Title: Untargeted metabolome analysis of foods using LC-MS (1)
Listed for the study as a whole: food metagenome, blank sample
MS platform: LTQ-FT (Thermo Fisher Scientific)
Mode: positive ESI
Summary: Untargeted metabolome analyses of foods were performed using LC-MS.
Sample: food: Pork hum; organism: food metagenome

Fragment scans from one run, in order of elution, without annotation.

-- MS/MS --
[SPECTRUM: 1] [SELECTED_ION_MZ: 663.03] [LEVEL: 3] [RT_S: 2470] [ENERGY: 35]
mass | Intensity [%]
650.26 | 13
639.91 | 3
638.41 | 100
633.90 | 57
625.22 | 6
614.90 | 4
614.02 | 38
612.53 | 2
610.15 | 3
609.54 | 6
575.26 | 6
508.07 | 9
487.47 | 7
486.06 | 5
413.41 | 2
294.23 | 5
196.98 | 5

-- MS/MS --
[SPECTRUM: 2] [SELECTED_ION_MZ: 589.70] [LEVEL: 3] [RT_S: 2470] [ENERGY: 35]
mass | Intensity [%]
584.77 | 3
583.54 | 4
575.21 | 3
555.61 | 27
554.46 | 9
552.73 | 9
548.21 | 21
540.18 | 19
538.11 | 12
515.46 | 11
492.73 | 29
492.08 | 13
490.04 | 35
488.03 | 100
462.34 | 14
455.23 | 21
453.46 | 8
432.38 | 22
425.32 | 52
411.04 | 10
397.25 | 10
396.34 | 36
395.20 | 46
391.40 | 4
371.43 | 9
368.72 | 18
295.11 | 11
241.65 | 14

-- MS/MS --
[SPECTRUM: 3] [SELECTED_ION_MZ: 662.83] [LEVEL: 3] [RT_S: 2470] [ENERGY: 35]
mass | Intensity [%]
650.40 | 11
638.80 | 4
638.07 | 100
633.44 | 42
615.13 | 4
613.26 | 8
610.32 | 2
609.51 | 7
581.09 | 4
580.36 | 5
556.49 | 3
548.74 | 5
547.68 | 10
468.66 | 3
399.08 | 3
375.48 | 3

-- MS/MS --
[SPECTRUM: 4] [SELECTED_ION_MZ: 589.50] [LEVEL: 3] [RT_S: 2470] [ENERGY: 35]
mass | Intensity [%]
583.56 | 61
561.17 | 4
553.11 | 17
548.39 | 3
515.33 | 14
493.54 | 11
492.37 | 50
490.32 | 13
486.30 | 9
458.27 | 6
425.37 | 100
416.90 | 7
395.20 | 77
368.35 | 13
367.03 | 15
295.27 | 31
291.93 | 5
261.16 | 9
250.19 | 11
242.18 | 10

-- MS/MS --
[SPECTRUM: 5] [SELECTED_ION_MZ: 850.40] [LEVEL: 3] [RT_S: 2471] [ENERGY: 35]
mass | Intensity [%]
838.49 | 24
828.15 | 7
821.15 | 6
820.24 | 16
819.42 | 24
818.08 | 7
812.36 | 5
809.44 | 13
807.69 | 51
795.59 | 100
789.41 | 8
785.89 | 8
783.98 | 5
782.51 | 6
756.33 | 4
755.46 | 38
746.76 | 21
742.47 | 5
738.19 | 5
711.65 | 11
706.25 | 8
665.53 | 5
583.31 | 8
580.61 | 11
549.11 | 8
491.38 | 11
469.12 | 4
284.22 | 6

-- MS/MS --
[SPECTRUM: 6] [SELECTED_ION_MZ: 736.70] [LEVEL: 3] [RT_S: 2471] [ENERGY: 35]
mass | Intensity [%]
656.49 | 100
651.89 | 9
638.21 | 18
633.68 | 26
609.60 | 14
583.21 | 13
395.11 | 66
372.40 | 3
368.21 | 7
367.01 | 20
298.05 | 4
296.18 | 12
266.13 | 8

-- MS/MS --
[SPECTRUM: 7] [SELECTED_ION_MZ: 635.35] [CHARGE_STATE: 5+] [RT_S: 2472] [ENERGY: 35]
mass | Intensity [%]
1988.86 | 7
1982.22 | 9
1975.84 | 18
1946.20 | 9
1873.69 | 7
851.11 | 10
850.43 | 22
818.60 | 12
817.90 | 10
812.25 | 10
809.36 | 6
807.88 | 6
795.86 | 10
755.72 | 8
736.74 | 58
687.64 | 12
662.96 | 100
658.52 | 22
656.46 | 13
625.52 | 10
624.83 | 13
608.43 | 8
607.31 | 32
590.75 | 6
589.64 | 76
586.05 | 16
583.34 | 8
508.21 | 21

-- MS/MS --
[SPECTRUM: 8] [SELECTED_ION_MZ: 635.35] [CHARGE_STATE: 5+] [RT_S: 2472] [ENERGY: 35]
mass | Intensity [%]
1998.80 | 15
1991.87 | 52
1989.90 | 18
1988.27 | 10
1987.24 | 8
1979.93 | 15
1937.28 | 7
1919.19 | 28
908.51 | 8
850.37 | 40
818.19 | 31
812.00 | 13
795.77 | 21
755.83 | 8
736.70 | 64
687.62 | 17
662.94 | 98
658.37 | 17
656.41 | 23
625.42 | 16
613.74 | 7
608.48 | 8
607.28 | 38
589.58 | 100
585.99 | 17
583.41 | 12
508.31 | 27
492.62 | 7

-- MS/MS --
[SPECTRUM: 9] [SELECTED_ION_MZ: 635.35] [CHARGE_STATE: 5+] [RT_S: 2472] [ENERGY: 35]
mass | Intensity [%]
1999.14 | 33
1995.90 | 11
1991.00 | 14
1987.98 | 7
1954.28 | 18
1921.04 | 10
1884.76 | 14
851.14 | 15
850.47 | 23
818.27 | 29
812.16 | 13
795.94 | 12
755.75 | 9
746.59 | 7
736.87 | 63
699.35 | 9
687.91 | 11
663.06 | 100
658.47 | 23
656.25 | 11
625.27 | 23
608.23 | 9
607.26 | 32
589.73 | 72
586.22 | 14
508.16 | 16
492.83 | 8
409.20 | 7

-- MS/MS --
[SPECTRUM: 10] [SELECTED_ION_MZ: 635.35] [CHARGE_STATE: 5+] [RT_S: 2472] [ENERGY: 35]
mass | Intensity [%]
1999.61 | 8
1994.83 | 25
1991.25 | 30
1990.21 | 86
1979.20 | 9
1946.98 | 13
1940.42 | 8
983.82 | 8
908.64 | 12
850.38 | 36
818.04 | 31
811.99 | 14
795.52 | 14
756.21 | 8
755.57 | 8
736.63 | 64
698.87 | 8
687.51 | 27
662.85 | 100
658.32 | 20
656.35 | 24
625.49 | 17
624.84 | 13
607.28 | 39
589.51 | 85
585.89 | 19
508.26 | 28
409.11 | 9

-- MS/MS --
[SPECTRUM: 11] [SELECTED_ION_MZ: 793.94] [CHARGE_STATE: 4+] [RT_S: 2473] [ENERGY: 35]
mass | Intensity [%]
1988.51 | 2
1987.10 | 3
1985.36 | 3
1983.23 | 22
1967.60 | 11
1962.35 | 32
1960.66 | 4
1952.61 | 4
1937.82 | 8
1906.76 | 5
1896.54 | 2
1875.99 | 2
1874.66 | 5
983.74 | 2
981.69 | 7
955.83 | 6
916.25 | 17
883.42 | 44
850.40 | 100
844.37 | 3
780.64 | 4
736.73 | 65
732.17 | 3
625.43 | 3
607.27 | 10
508.21 | 6
409.17 | 2

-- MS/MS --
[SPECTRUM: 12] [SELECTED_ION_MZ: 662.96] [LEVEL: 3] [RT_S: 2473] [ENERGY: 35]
mass | Intensity [%]
650.80 | 2
643.66 | 5
640.81 | 4
638.87 | 13
638.14 | 73
635.25 | 3
634.62 | 5
633.70 | 100
613.98 | 45
609.82 | 12
609.12 | 27
580.38 | 2
575.75 | 4
570.02 | 14
542.05 | 4
486.54 | 6
454.80 | 6
441.15 | 4
273.68 | 9
217.17 | 3

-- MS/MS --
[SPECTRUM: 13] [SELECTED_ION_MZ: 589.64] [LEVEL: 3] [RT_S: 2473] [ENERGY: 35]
mass | Intensity [%]
583.32 | 11
568.83 | 14
554.73 | 15
552.84 | 23
548.51 | 24
524.74 | 30
520.20 | 12
517.09 | 4
515.90 | 9
495.81 | 3
494.05 | 3
493.38 | 3
492.70 | 56
492.03 | 12
489.65 | 26
488.25 | 100
486.71 | 20
453.05 | 5
425.23 | 52
411.84 | 2
395.33 | 14
391.34 | 8
368.54 | 46
346.98 | 10
295.40 | 11
196.82 | 7

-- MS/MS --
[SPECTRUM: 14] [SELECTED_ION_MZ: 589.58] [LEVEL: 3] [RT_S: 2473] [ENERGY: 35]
mass | Intensity [%]
583.54 | 25
565.46 | 5
548.73 | 22
520.43 | 34
499.23 | 4
492.34 | 100
489.70 | 3
488.21 | 3
486.30 | 3
472.51 | 5
469.89 | 2
455.46 | 12
453.48 | 11
427.73 | 4
425.93 | 6
395.18 | 30
391.29 | 3
296.45 | 29
268.21 | 2
247.21 | 3
242.29 | 7

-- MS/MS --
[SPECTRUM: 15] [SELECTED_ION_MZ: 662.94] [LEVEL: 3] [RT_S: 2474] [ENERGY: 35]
mass | Intensity [%]
650.31 | 18
641.20 | 3
639.88 | 5
638.99 | 5
638.20 | 100
633.60 | 93
630.38 | 3
613.80 | 40
609.24 | 30
490.19 | 4
486.59 | 4
382.70 | 8
255.35 | 5
198.60 | 3

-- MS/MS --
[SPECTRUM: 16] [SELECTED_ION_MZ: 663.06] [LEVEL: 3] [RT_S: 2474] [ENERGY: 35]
mass | Intensity [%]
651.23 | 6
639.82 | 7
638.92 | 16
638.23 | 94
634.62 | 3
633.98 | 100
633.33 | 27
616.18 | 3
613.80 | 20
609.72 | 8
607.97 | 9
592.95 | 3
570.08 | 3
562.31 | 4
509.08 | 3
487.41 | 9
486.43 | 10
433.93 | 3
315.95 | 2
284.22 | 4
196.93 | 3

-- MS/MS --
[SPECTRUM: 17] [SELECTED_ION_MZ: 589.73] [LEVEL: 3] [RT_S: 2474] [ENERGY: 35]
mass | Intensity [%]
583.56 | 100
569.91 | 9
566.41 | 48
553.88 | 4
553.05 | 10
549.39 | 12
548.36 | 17
524.47 | 16
520.04 | 54
515.92 | 29
515.30 | 44
509.53 | 10
492.41 | 29
487.94 | 5
486.41 | 5
454.54 | 3
439.40 | 14
433.25 | 4
426.95 | 6
425.50 | 63
411.37 | 18
395.46 | 53
368.75 | 8
367.32 | 7
296.40 | 24
295.05 | 22
284.05 | 15
242.16 | 43

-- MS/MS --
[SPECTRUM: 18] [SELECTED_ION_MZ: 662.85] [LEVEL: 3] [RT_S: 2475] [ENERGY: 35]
mass | Intensity [%]
650.05 | 3
638.64 | 31
638.04 | 42
633.51 | 100
621.66 | 3
613.99 | 51
609.41 | 33
570.67 | 8
486.22 | 7

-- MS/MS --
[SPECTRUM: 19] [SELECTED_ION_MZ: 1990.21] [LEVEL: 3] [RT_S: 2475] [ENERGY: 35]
mass | Intensity [%]
1990.28 | 17
1987.84 | 8
1987.10 | 6
1986.36 | 98
1979.76 | 100
1978.73 | 6
1977.37 | 12
1974.95 | 24
1968.43 | 17
1966.27 | 10
1955.99 | 15
1949.66 | 33
1947.16 | 13
1946.25 | 6
1944.64 | 6
1941.50 | 7
1938.91 | 5
1938.01 | 18
1936.50 | 13
1931.70 | 14
1924.85 | 8
1923.04 | 6
1916.85 | 15
1905.54 | 9
1887.37 | 5
1865.21 | 5
1836.49 | 23
1830.12 | 6

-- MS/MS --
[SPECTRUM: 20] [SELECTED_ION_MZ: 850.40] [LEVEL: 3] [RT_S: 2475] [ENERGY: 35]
mass | Intensity [%]
827.20 | 8
819.58 | 10
811.95 | 10
810.63 | 3
807.69 | 37
801.91 | 12
796.43 | 6
795.69 | 100
789.57 | 6
784.88 | 4
782.67 | 12
755.94 | 17
747.57 | 7
746.77 | 6
741.40 | 5
725.63 | 4
714.29 | 4
711.37 | 5
668.49 | 3
624.95 | 3
583.29 | 7
562.36 | 3
509.53 | 3
491.30 | 5
486.27 | 4
473.37 | 7
358.55 | 5
342.36 | 6

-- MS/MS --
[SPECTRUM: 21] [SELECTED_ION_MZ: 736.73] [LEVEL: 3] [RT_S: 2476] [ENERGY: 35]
mass | Intensity [%]
708.41 | 40
693.22 | 17
675.66 | 16
669.48 | 10
656.67 | 96
643.42 | 18
638.24 | 81
637.63 | 34
580.24 | 7
510.69 | 81
497.09 | 54
396.33 | 29
395.34 | 91
367.38 | 81
343.23 | 11
325.43 | 10
296.35 | 100

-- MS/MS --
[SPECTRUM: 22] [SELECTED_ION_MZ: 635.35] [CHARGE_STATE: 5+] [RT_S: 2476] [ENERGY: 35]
mass | Intensity [%]
1996.29 | 11
1983.95 | 16
1982.54 | 24
1981.33 | 19
1973.36 | 16
1955.51 | 7
908.50 | 9
850.54 | 33
821.37 | 7
818.23 | 39
812.16 | 12
807.88 | 9
795.80 | 12
755.77 | 7
746.76 | 7
736.84 | 52
687.70 | 10
663.06 | 100
658.52 | 21
656.40 | 13
625.10 | 27
608.33 | 9
607.27 | 31
590.72 | 8
589.66 | 100
586.11 | 11
583.30 | 9
508.36 | 17

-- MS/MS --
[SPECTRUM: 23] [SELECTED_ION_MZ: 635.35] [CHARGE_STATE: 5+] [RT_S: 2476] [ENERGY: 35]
mass | Intensity [%]
1997.20 | 27
1994.05 | 9
1983.24 | 61
1980.00 | 9
1967.41 | 9
1957.16 | 28
1917.66 | 10
850.30 | 21
821.28 | 12
818.07 | 32
812.08 | 13
807.64 | 9
795.70 | 9
756.18 | 14
755.47 | 10
736.63 | 49
698.93 | 11
687.56 | 18
662.83 | 100
658.48 | 20
656.27 | 26
625.50 | 15
607.26 | 37
590.19 | 9
589.52 | 80
585.96 | 19
583.31 | 14
508.17 | 19

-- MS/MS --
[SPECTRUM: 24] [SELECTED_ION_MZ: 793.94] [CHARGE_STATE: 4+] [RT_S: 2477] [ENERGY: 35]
mass | Intensity [%]
1984.90 | 6
1980.47 | 17
1966.25 | 4
1950.34 | 6
1934.58 | 6
1910.27 | 6
1885.21 | 3
981.84 | 3
942.41 | 2
916.50 | 10
883.54 | 34
851.56 | 3
850.49 | 100
844.50 | 7
780.61 | 2
736.74 | 44
732.41 | 3
608.32 | 3
607.26 | 9
508.24 | 6
409.20 | 3

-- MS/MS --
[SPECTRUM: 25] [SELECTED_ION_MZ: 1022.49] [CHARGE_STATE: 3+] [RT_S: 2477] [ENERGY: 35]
mass | Intensity [%]
1997.45 | 16
1996.30 | 25
1993.76 | 31
1987.35 | 11
1985.12 | 10
1980.67 | 72
1979.89 | 12
1978.50 | 15
1974.55 | 12
1970.52 | 34
1960.84 | 40
1951.31 | 32
1944.42 | 12
1902.89 | 22
1893.59 | 23
1692.64 | 19
1579.68 | 13
1373.84 | 23
1162.62 | 11
1046.50 | 26
1010.64 | 100
1004.62 | 10
1001.55 | 17
949.93 | 13
846.90 | 13
845.07 | 14
687.48 | 11
678.36 | 15

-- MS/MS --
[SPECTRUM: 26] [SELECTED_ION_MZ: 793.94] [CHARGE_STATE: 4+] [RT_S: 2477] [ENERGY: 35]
mass | Intensity [%]
1999.90 | 27
1988.22 | 14
1982.08 | 3
1981.48 | 13
1979.78 | 36
1970.75 | 9
1969.03 | 3
1966.49 | 17
1962.45 | 8
1953.09 | 5
1939.73 | 33
1933.26 | 3
1925.95 | 5
1924.18 | 35
1912.50 | 6
1899.86 | 12
1874.56 | 3
982.02 | 4
916.33 | 17
883.40 | 40
850.42 | 100
738.42 | 5
737.45 | 4
736.57 | 64
732.18 | 4
607.26 | 11
508.32 | 9
409.17 | 3

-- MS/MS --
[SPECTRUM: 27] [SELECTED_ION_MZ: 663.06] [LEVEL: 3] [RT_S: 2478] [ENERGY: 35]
mass | Intensity [%]
653.92 | 3
650.81 | 4
638.27 | 100
633.94 | 8
614.36 | 3
613.70 | 47
609.29 | 15
554.26 | 2

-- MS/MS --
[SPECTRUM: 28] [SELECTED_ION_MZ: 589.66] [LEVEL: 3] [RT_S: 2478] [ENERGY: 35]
mass | Intensity [%]
583.38 | 49
557.47 | 17
554.56 | 11
553.05 | 4
548.35 | 47
538.41 | 8
525.01 | 33
520.14 | 30
516.08 | 12
492.60 | 100
490.43 | 3
489.19 | 50
488.49 | 34
486.46 | 5
441.47 | 11
426.37 | 11
425.21 | 73
395.27 | 20
368.56 | 6
342.33 | 14
296.21 | 21
295.03 | 19
273.97 | 4
246.61 | 3
242.11 | 5
226.90 | 7
225.35 | 3
197.03 | 5

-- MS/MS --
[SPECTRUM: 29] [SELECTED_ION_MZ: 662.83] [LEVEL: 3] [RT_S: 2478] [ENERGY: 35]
mass | Intensity [%]
644.77 | 6
640.01 | 4
638.12 | 100
633.56 | 22
613.91 | 23
609.09 | 20
549.48 | 4
509.56 | 8
468.00 | 2

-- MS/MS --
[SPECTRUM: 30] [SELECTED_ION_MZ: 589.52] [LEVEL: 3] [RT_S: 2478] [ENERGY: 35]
mass | Intensity [%]
583.51 | 17
561.20 | 12
555.65 | 9
553.06 | 37
525.16 | 5
520.29 | 57
493.38 | 6
492.51 | 100
489.30 | 17
487.99 | 61
455.61 | 6
440.74 | 5
433.86 | 2
425.33 | 80
395.01 | 45
354.65 | 18
326.11 | 5
296.40 | 18
295.61 | 30
242.12 | 12
